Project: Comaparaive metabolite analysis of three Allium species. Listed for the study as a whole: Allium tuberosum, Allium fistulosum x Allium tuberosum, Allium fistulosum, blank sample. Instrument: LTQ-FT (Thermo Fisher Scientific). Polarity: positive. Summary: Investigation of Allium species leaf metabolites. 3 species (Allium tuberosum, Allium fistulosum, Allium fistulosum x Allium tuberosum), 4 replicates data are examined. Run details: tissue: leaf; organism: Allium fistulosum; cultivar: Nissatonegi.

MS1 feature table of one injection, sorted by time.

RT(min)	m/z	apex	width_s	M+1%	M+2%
37.68	142.097	2.3e4	16	-	-
37.71	518.324	6.4e4	12	-	-
37.74	569.431	1.5e4	19	-	-
37.78	558.920	2.5e4	93	-	-
37.78	578.311	1.6e4	62	-	-
37.78	1408.787	1.5e4	14	-	-
37.78	389.106	1.4e4	20	-	-
37.78	625.276	1.4e4	10	-	-
37.81	389.040	6.0e4	16	-	-
37.81	623.214	4.1e4	15	-	-
37.81	1056.591	3.2e4	58	-	-
37.81	611.168	3.2e4	93	-	-
37.81	464.133	2.3e4	19	-	-
37.81	142.097	2.2e4	16	-	-
37.84	299.026	1.9e4	14	-	-
37.84	338.109	1.5e4	17	-	-
37.84	470.357	1.4e4	54	-	-
37.87	253.086	3.8e4	22	-	-
37.87	236.186	1.3e4	16	-	-
37.91	568.428	4.0e4	75	-	-
37.91	1495.675	1.7e4	14	-	-
37.94	380.024	1.5e4	54	-	-
37.97	480.157	4.1e4	60	-	-
37.97	302.305	3.8e4	10	-	-
37.97	818.413	1.8e4	38	-	-
38.00	552.428	2.7e4	87	-	-
38.04	315.097	5.4e4	10	12	-
38.04	810.378	4.2e4	89	-	-
38.04	315.086	2.8e4	35	-	-
38.07	378.039	4.3e4	192	-	-
38.07	327.057	2.7e4	12	-	-
38.07	609.311	1.9e4	106	-	-
38.07	463.120	1.7e4	6	-	-
38.07	406.138	1.7e4	20	-	-
38.10	1101.729	1.3e4	14	-	-
38.14	810.877	3.5e4	46	-	-
38.17	249.206	4.5e4	116	-	-
38.17	558.585	3.5e4	27	-	-
38.17	776.539	2.1e4	46	-	-
38.17	629.194	1.9e4	32	-	-
38.17	419.442	1.8e4	34	-	-
38.21	469.354	5.1e4	126	-	-
38.24	390.112	8.4e4	111	-	-
38.24	610.294	3.5e4	100	-	-
38.24	317.096	1.4e4	30	-	-
38.27	317.090	8.5e4	98	-	-
38.27	810.844	1.4e4	50	-	-
38.34	224.012	6.9e4	35	-	-
38.34	541.281	3.6e4	35	-	-
38.34	561.231	2.6e4	19	-	-
38.38	985.411	4.5e4	13	-	-
38.38	490.718	3.1e4	12	-	-
38.38	327.058	3.0e4	21	-	-
38.38	415.018	2.1e4	34	-	-
38.38	683.089	1.6e4	21	-	-
38.41	540.940	2.5e4	28	-	-
38.41	309.998	2.1e4	21	-	-
38.41	612.167	1.7e4	53	-	-
38.41	1120.729	1.5e4	39	-	-
38.45	818.915	1.8e4	19	-	-
38.48	315.089	5.2e4	66	-	-
38.48	679.392	3.8e4	8	-	-
38.48	503.231	3.7e4	17	-	-
38.52	870.476	7.9e4	15	-	-
38.52	577.375	7.8e4	13	32	-
38.52	1331.197	7.4e4	8	-	-
38.52	1183.578	5.9e4	17	64	34
38.52	833.471	5.7e4	15	-	-
38.52	1331.699	5.6e4	8	-	-
38.52	610.275	5.6e4	13	-	-
38.52	495.249	4.8e4	10	-	-
38.52	1010.444	4.3e4	15	54	-
38.52	1244.661	3.9e4	10	147	-
38.52	896.431	3.6e4	10	84	-
38.52	455.177	3.4e4	10	-	-
38.52	895.954	3.1e4	10	-	-
38.52	376.032	3.1e4	81	-	-
38.52	1101.663	2.5e4	10	-	-
38.52	917.466	2.3e4	8	-	-
38.52	241.074	1.9e4	25	-	-
38.52	523.756	1.6e4	10	-	-
38.52	871.448	1.3e4	15	-	-
38.55	721.417	5.4e4	15	70	-
38.55	376.042	5.2e4	17	-	-
38.55	378.028	2.8e4	31	-	-
38.55	380.037	2.5e4	50	-	-
38.55	886.519	2.5e4	10	-	-
38.55	503.242	2.3e4	18	-	-
38.59	269.070	5.2e4	14	-	-
38.59	142.097	2.2e4	35	-	-
38.59	481.157	1.9e4	13	-	-
38.62	236.184	5.3e4	16	-	-
38.68	810.371	3.2e4	10	-	-
38.68	304.634	1.4e4	21	-	-
38.71	599.430	2.0e4	16	-	-
38.74	299.026	3.0e4	8	-	-
38.74	380.025	1.6e4	5	-	-
38.77	610.294	3.7e4	23	-	-
38.77	811.376	2.0e4	27	-	-
38.79	224.012	5.4e4	8	-	-
38.79	380.078	1.6e4	19	-	-
38.82	237.044	9.1e4	12	-	-
38.85	845.318	3.8e4	14	-	-
38.85	541.281	2.7e4	21	-	-
38.85	377.995	2.4e4	14	-	-
38.85	811.437	2.2e4	120	-	-
38.85	415.018	1.9e4	25	-	-
38.85	1408.456	1.9e4	18	-	-
38.85	810.845	1.7e4	25	-	-
38.88	810.377	4.2e4	86	-	-
38.91	1056.593	3.8e4	42	72	-
38.91	378.025	1.9e4	36	-	-
38.94	224.012	6.6e4	31	-	-
38.94	558.586	2.8e4	20	-	-
38.97	308.001	2.9e4	97	-	-
38.97	812.418	2.8e4	39	-	-
38.97	609.240	1.9e4	60	-	-
38.97	556.173	1.9e4	14	-	-
38.97	1133.743	1.4e4	13	-	-
39.00	683.090	2.0e4	23	-	-
39.00	1056.089	2.0e4	11	-	-
39.00	609.310	1.6e4	23	-	-
39.03	540.605	2.1e4	27	-	-
39.07	1139.654	2.1e4	37	-	-
39.07	540.622	1.4e4	18	-	-
39.10	551.425	4.9e4	220	-	-
39.10	315.089	4.7e4	27	-	-
39.10	389.105	2.1e4	23	-	-
39.10	488.241	1.8e4	10	-	-
39.13	496.227	8.8e4	14	56	-
39.13	872.503	8.6e4	12	45	-
39.13	955.400	8.5e4	14	44	-
39.13	397.310	7.7e4	10	34	-
39.13	475.713	6.1e4	14	44	-
39.13	610.275	5.4e4	12	-	-
39.13	271.086	3.0e4	12	-	-
39.13	378.029	2.5e4	17	-	-
39.13	630.191	2.2e4	35	-	-
39.13	577.374	2.0e4	10	-	-
39.13	709.416	1.9e4	14	-	-
39.13	237.045	1.3e4	15	-	-
39.13	1118.687	1.3e4	42	-	-
39.17	516.741	7.3e4	12	61	-
39.17	415.321	5.8e4	14	34	-
39.17	855.496	2.7e4	14	-	-
39.17	856.436	2.0e4	10	-	-
39.17	723.406	1.9e4	12	-	-
39.17	1101.737	1.4e4	12	-	-
39.20	810.882	3.2e4	70	-	-
39.20	537.141	1.7e4	21	-	-
39.20	1352.898	1.6e4	14	-	-
39.23	142.097	2.3e4	34	-	-
39.26	391.109	5.5e4	152	-	-
39.26	469.354	4.5e4	20	-	-
39.26	818.414	2.0e4	21	-	-
39.30	541.282	3.5e4	44	-	-
39.30	378.041	3.4e4	15	-	-
39.30	376.032	3.1e4	99	-	-
39.30	318.090	1.7e4	44	-	-
39.33	343.266	1.3e4	17	-	-
39.33	653.137	1.3e4	15	-	-
39.36	239.059	3.5e4	9	-	-
39.36	464.135	2.5e4	19	-	-
39.36	380.011	1.4e4	17	-	-
39.39	623.214	6.5e4	13	-	-
39.39	316.088	1.6e4	52	-	-
39.42	997.316	5.3e4	11	46	-
39.42	406.067	4.6e4	9	-	-
39.42	520.351	2.7e4	11	-	-
39.42	389.040	2.6e4	11	-	-
39.42	357.014	2.0e4	9	-	-
39.42	537.159	1.2e4	27	-	-
39.45	229.039	2.8e4	19	-	-
39.45	563.056	1.2e4	19	-	-
39.48	464.130	5.0e4	82	-	-
39.51	723.432	9.6e4	12	40	-
39.51	811.921	7.3e4	396	-	-
39.51	496.227	4.5e4	13	62	-
39.51	647.268	2.7e4	14	-	-
39.51	856.477	2.5e4	12	-	-
39.51	142.097	2.0e4	13	-	-
39.51	872.502	1.4e4	10	-	-
39.54	224.012	7.2e4	38	-	-
39.54	1056.843	3.5e4	47	-	-
39.54	810.842	1.7e4	70	-	-
39.58	330.337	3.6e4	10	-	-
39.58	610.294	3.5e4	10	-	-
39.58	463.137	1.9e4	81	-	-
39.58	316.089	1.6e4	25	-	-
39.67	483.050	1.4e4	23	-	-
39.71	612.167	2.1e4	83	-	-
39.71	481.157	1.5e4	46	-	-
39.74	236.184	6.7e4	66	-	-
39.74	775.536	3.4e4	176	-	-
39.74	378.028	2.3e4	16	-	-
39.77	593.158	1.8e4	23	-	-
39.80	599.410	6.8e4	37	33	-
39.80	478.293	6.6e4	11	-	-
39.80	568.428	3.7e4	77	-	-
39.80	538.149	2.3e4	55	-	-
